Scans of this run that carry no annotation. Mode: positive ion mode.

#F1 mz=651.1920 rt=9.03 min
m/z:226.951; rel:10
m/z:461.224; rel:10
m/z:487.243; rel:10
m/z:517.258; rel:10
m/z:533.253; rel:10
m/z:533.283; rel:10
m/z:561.283; rel:93
m/z:562.286; rel:34
m/z:563.296; rel:12
m/z:589.281; rel:100
m/z:590.281; rel:38
m/z:591.293; rel:38
m/z:601.276; rel:38
m/z:605.312; rel:10

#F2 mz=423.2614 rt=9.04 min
m/z:137.094; rel:82
m/z:159.114; rel:84
m/z:186.088; rel:76
m/z:189.160; rel:72
m/z:192.144; rel:69
m/z:287.228; rel:75
m/z:296.197; rel:70
m/z:332.205; rel:67
m/z:379.792; rel:72
m/z:407.366; rel:76
m/z:409.189; rel:67
m/z:420.265; rel:100
m/z:421.228; rel:67
m/z:421.281; rel:72

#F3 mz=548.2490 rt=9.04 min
m/z:109.103; rel:65
m/z:122.100; rel:73
m/z:152.043; rel:59
m/z:238.070; rel:64
m/z:292.185; rel:100
m/z:318.895; rel:59
m/z:353.309; rel:70
m/z:361.144; rel:77
m/z:429.350; rel:70
m/z:435.279; rel:68
m/z:470.223; rel:84
m/z:481.275; rel:61
m/z:511.297; rel:61
m/z:514.311; rel:59

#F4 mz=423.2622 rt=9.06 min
m/z:117.074; rel:49
m/z:141.088; rel:50
m/z:142.078; rel:45
m/z:147.115; rel:100
m/z:175.148; rel:48
m/z:213.131; rel:43
m/z:217.197; rel:45
m/z:227.184; rel:51
m/z:231.209; rel:45
m/z:245.186; rel:43
m/z:271.245; rel:48
m/z:285.234; rel:48
m/z:371.185; rel:54
m/z:407.372; rel:98

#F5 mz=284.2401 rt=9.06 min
m/z:90.975; rel:86
m/z:107.088; rel:67
m/z:125.143; rel:92
m/z:130.122; rel:70
m/z:143.860; rel:61
m/z:163.148; rel:68
m/z:181.159; rel:62
m/z:217.085; rel:64
m/z:232.042; rel:61
m/z:245.877; rel:59
m/z:247.241; rel:61
m/z:265.254; rel:100
m/z:268.261; rel:92
m/z:282.282; rel:65

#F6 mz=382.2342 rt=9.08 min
m/z:109.094; rel:21
m/z:121.100; rel:19
m/z:131.091; rel:24
m/z:157.101; rel:34
m/z:184.128; rel:20
m/z:187.012; rel:19
m/z:211.142; rel:20
m/z:215.172; rel:21
m/z:221.080; rel:21
m/z:251.214; rel:19
m/z:315.227; rel:41
m/z:363.305; rel:100
m/z:364.308; rel:34
m/z:365.316; rel:29

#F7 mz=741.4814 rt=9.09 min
m/z:114.996; rel:4
m/z:243.943; rel:4
m/z:374.001; rel:4
m/z:380.283; rel:4
m/z:381.297; rel:11
m/z:381.349; rel:4
m/z:382.307; rel:100
m/z:383.311; rel:39
m/z:384.315; rel:4
m/z:415.104; rel:4
m/z:439.062; rel:4
m/z:548.356; rel:7
m/z:639.425; rel:4
m/z:737.385; rel:5

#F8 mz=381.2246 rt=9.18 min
m/z:95.090; rel:93
m/z:97.062; rel:68
m/z:107.085; rel:71
m/z:142.082; rel:64
m/z:146.105; rel:72
m/z:211.093; rel:64
m/z:226.956; rel:77
m/z:298.957; rel:64
m/z:324.272; rel:75
m/z:331.138; rel:83
m/z:336.187; rel:75
m/z:342.154; rel:100
m/z:362.358; rel:67
m/z:379.283; rel:68

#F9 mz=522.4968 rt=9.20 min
m/z:127.073; rel:68
m/z:199.165; rel:59
m/z:224.083; rel:61
m/z:232.978; rel:68
m/z:254.287; rel:60
m/z:269.137; rel:63
m/z:273.108; rel:69
m/z:349.268; rel:59
m/z:420.300; rel:61
m/z:437.256; rel:64
m/z:441.286; rel:72
m/z:479.359; rel:100
m/z:499.377; rel:59
m/z:505.331; rel:69

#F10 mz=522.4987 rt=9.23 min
m/z:187.057; rel:52
m/z:200.071; rel:60
m/z:226.952; rel:51
m/z:237.146; rel:57
m/z:253.165; rel:56
m/z:270.313; rel:100
m/z:271.313; rel:64
m/z:322.286; rel:53
m/z:386.232; rel:57
m/z:388.182; rel:51
m/z:444.120; rel:82
m/z:453.339; rel:52
m/z:455.273; rel:90
m/z:520.266; rel:57

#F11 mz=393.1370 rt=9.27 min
m/z:123.939; rel:43
m/z:149.025; rel:75
m/z:149.093; rel:44
m/z:167.029; rel:49
m/z:168.109; rel:55
m/z:173.115; rel:43
m/z:214.253; rel:43
m/z:255.225; rel:53
m/z:297.180; rel:47
m/z:297.249; rel:52
m/z:390.230; rel:52
m/z:390.263; rel:100
m/z:391.259; rel:85
m/z:391.318; rel:76

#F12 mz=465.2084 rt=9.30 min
m/z:117.069; rel:42
m/z:165.088; rel:42
m/z:181.056; rel:61
m/z:218.056; rel:42
m/z:226.953; rel:52
m/z:316.163; rel:42
m/z:327.246; rel:47
m/z:362.232; rel:47
m/z:386.244; rel:51
m/z:409.234; rel:100
m/z:410.239; rel:60
m/z:417.156; rel:45
m/z:427.356; rel:85
m/z:463.289; rel:75

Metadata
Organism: Cyanobacteria
MS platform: maXis
Preparation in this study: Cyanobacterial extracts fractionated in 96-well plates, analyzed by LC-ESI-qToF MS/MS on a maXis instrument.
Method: LC-ESI-qToF MS/MS, maXis
Dataset: Cyanobacteria
